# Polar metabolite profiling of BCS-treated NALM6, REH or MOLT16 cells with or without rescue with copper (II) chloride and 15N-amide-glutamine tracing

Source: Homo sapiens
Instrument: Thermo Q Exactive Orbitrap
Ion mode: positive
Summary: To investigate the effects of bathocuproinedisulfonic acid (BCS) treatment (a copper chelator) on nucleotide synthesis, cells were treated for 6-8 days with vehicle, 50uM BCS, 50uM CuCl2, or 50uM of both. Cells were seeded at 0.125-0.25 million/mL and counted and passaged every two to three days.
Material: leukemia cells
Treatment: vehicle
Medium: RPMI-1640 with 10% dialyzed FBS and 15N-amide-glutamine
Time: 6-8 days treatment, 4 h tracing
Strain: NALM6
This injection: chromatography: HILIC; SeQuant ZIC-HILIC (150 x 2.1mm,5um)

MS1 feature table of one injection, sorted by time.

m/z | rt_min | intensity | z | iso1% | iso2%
132.107 | 5.33 | 9.9e4 | - | - | -
112.039 | 5.33 | 7.7e4 | - | - | -
536.166 | 5.33 | 6.4e4 | - | - | -
133.079 | 5.38 | 2.0e5 | - | - | -
535.092 | 5.41 | 1.6e5 | - | - | -
98.071 | 5.43 | 6.6e5 | - | - | -
211.071 | 5.43 | 5.0e5 | - | - | -
130.159 | 5.43 | 4.5e5 | - | - | -
112.087 | 5.43 | 4.3e5 | - | - | -
97.076 | 5.43 | 3.7e5 | - | - | -
247.092 | 5.43 | 3.1e5 | - | - | -
132.107 | 5.43 | 1.2e5 | - | - | -
529.078 | 5.43 | 1.1e5 | - | - | -
193.090 | 5.45 | 2.5e5 | - | - | -
108.044 | 5.45 | 2.0e5 | - | - | -
188.056 | 5.45 | 1.2e5 | - | - | -
93.021 | 5.45 | 6.5e4 | - | - | -
229.081 | 5.48 | 1.3e5 | - | - | -
209.092 | 5.50 | 6.5e4 | - | - | -
169.061 | 5.50 | 6.5e4 | - | - | -
145.134 | 5.50 | 6.1e4 | - | - | -
128.046 | 5.50 | 6.0e4 | - | - | -
73.076 | 5.53 | 5.9e5 | - | - | -
87.092 | 5.53 | 1.6e5 | - | - | -
85.076 | 5.53 | 1.6e5 | - | - | -
145.097 | 5.53 | 1.5e5 | - | - | -
413.951 | 5.53 | 1.3e5 | - | - | -
413.959 | 5.55 | 1.7e5 | - | - | -
810.073 | 5.55 | 8.1e4 | - | - | -
178.036 | 5.55 | 6.0e4 | - | - | -
204.123 | 5.57 | 3.4e5 | - | - | -
350.986 | 5.60 | 3.4e5 | - | - | -
179.093 | 5.60 | 3.3e5 | - | - | -
122.006 | 5.60 | 2.9e5 | - | - | -
791.962 | 5.60 | 2.8e5 | - | - | -
110.071 | 5.60 | 2.7e5 | - | - | -
396.978 | 5.60 | 2.6e5 | - | - | -
125.082 | 5.60 | 2.6e5 | - | - | -
111.092 | 5.60 | 2.2e5 | - | - | -
127.087 | 5.60 | 2.2e5 | - | - | -
